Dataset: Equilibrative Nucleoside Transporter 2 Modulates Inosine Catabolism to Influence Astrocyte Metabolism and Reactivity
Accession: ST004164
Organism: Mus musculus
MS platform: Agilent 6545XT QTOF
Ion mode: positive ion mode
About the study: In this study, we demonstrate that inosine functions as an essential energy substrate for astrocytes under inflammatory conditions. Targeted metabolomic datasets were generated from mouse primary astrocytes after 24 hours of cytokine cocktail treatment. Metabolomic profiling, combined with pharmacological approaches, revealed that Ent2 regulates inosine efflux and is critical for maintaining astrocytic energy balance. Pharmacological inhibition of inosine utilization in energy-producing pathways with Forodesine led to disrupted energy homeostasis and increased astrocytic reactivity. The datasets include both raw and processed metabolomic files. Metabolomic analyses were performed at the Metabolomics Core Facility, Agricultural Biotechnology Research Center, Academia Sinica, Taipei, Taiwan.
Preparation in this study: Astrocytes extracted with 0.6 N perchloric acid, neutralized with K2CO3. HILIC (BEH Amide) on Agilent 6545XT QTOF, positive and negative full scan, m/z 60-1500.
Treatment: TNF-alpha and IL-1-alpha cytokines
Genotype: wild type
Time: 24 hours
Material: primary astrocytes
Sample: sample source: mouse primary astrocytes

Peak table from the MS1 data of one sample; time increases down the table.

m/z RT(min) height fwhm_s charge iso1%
152.070 15.00 4.0e2 37 - -
485.429 15.00 2.7e2 9 - -
425.362 15.00 2.7e2 4 - -
213.207 15.01 2.9e2 27 - -
139.051 15.02 2.8e2 9 - -
97.065 15.03 6.2e2 3 - -
112.076 15.04 4.1e2 10 - -
109.101 15.07 3.3e2 14 - -
119.087 15.08 3.3e2 4 - -
84.964 15.10 2.6e2 3 - -
169.085 15.12 2.8e2 6 - -
425.362 15.13 2.8e2 5 - -
169.133 15.13 3.0e2 4 - -
93.070 15.13 2.9e2 6 - -
121.101 15.15 3.6e2 17 - -
78.956 15.15 3.1e2 9 - -
81.913 15.18 4.3e2 24 - -
113.060 15.18 3.2e2 10 - -
225.131 15.18 2.8e2 3 - -
217.104 15.18 3.7e2 18 - -
142.035 15.19 3.1e2 4 - -
118.122 15.20 3.9e2 39 - -
123.054 15.21 3.1e2 11 - -
152.107 15.21 3.1e2 4 - -
91.054 15.22 3.0e2 12 - -
180.979 15.23 4.2e2 11 - -
97.065 15.23 6.2e2 6 - -
172.181 15.23 3.2e2 2 - -
156.139 15.23 3.0e2 8 - -
96.080 15.24 3.7e2 7 - -
82.914 15.24 3.0e2 6 - -
391.283 15.27 3.2e2 10 - -
77.038 15.29 3.6e2 9 - -
393.286 15.29 2.9e2 10 - -
225.132 15.30 4.5e2 3 - -
485.429 15.30 2.9e2 13 - -
128.126 15.32 3.2e2 5 - -
91.054 15.33 4.0e2 9 - -
251.981 15.33 2.9e2 4 - -
112.076 15.34 3.8e2 21 - -
119.088 15.34 3.0e2 12 - -
104.071 15.35 3.5e2 15 - -
162.899 15.37 3.1e2 7 - -
184.920 15.40 3.1e2 18 - -
449.357 15.41 2.4e2 4 - -
184.180 15.42 4.7e2 129 - -
123.055 15.42 3.1e2 4 - -
78.956 15.43 2.8e2 5 - -
113.060 15.45 3.5e2 12 - -
391.284 15.45 3.1e2 5 - -
84.964 15.46 2.6e2 5 - -
142.035 15.47 2.4e2 5 - -
124.076 15.49 6.1e2 17 - -
156.139 15.49 3.5e2 15 - -
485.429 15.50 2.9e2 5 - -
143.154 15.50 2.8e2 3 - -
195.137 15.50 2.7e2 6 - -
91.054 15.51 3.8e2 14 - -
425.362 15.51 2.6e2 8 - -
94.064 15.53 2.6e2 5 - -
123.056 15.53 2.5e2 4 - -
168.945 15.54 2.7e2 4 - -
110.071 15.55 4.5e2 57 - -
143.018 15.58 3.2e2 2 - -
217.104 15.59 3.4e2 28 - -
123.091 15.59 2.7e2 3 - -
162.899 15.60 3.6e2 14 - -
97.065 15.63 6.9e2 8 - -
113.060 15.65 3.5e2 12 - -
85.066 15.65 2.6e2 3 - -
93.070 15.66 3.5e2 26 - -
82.914 15.66 2.9e2 4 - -
119.087 15.67 4.1e2 11 - -
169.133 15.68 3.2e2 5 - -
142.142 15.68 3.0e2 7 - -
172.181 15.68 2.5e2 4 - -
196.169 15.68 4.2e2 35 - -
123.091 15.72 3.1e2 12 - -
93.070 15.74 3.4e2 3 - -
146.925 15.74 3.3e2 3 - -
425.361 15.74 2.8e2 4 - -
189.178 15.74 2.5e2 6 - -
123.055 15.75 3.4e2 11 - -
115.076 15.75 2.8e2 4 - -
156.146 15.76 2.6e2 4 - -
157.975 15.77 2.8e2 15 - -
79.054 15.77 2.9e2 2 - -
172.181 15.80 3.1e2 4 - -
199.192 15.80 2.9e2 3 - -
109.101 15.81 2.7e2 3 - -
99.044 15.82 3.6e2 52 - -
146.926 15.82 4.2e2 2 - -
119.088 15.82 3.1e2 6 - -
91.054 15.85 3.5e2 5 - -
55.054 15.85 2.8e2 3 - -
195.138 15.85 2.7e2 4 - -
82.914 15.87 2.8e2 3 - -
118.122 15.87 3.8e2 12 - -
391.284 15.88 3.3e2 21 - -
162.899 15.89 3.5e2 2 - -
142.122 15.90 2.8e2 7 - -
78.955 15.90 2.7e2 4 - -
189.178 15.92 3.0e2 4 - -
101.060 15.93 2.9e2 4 - -
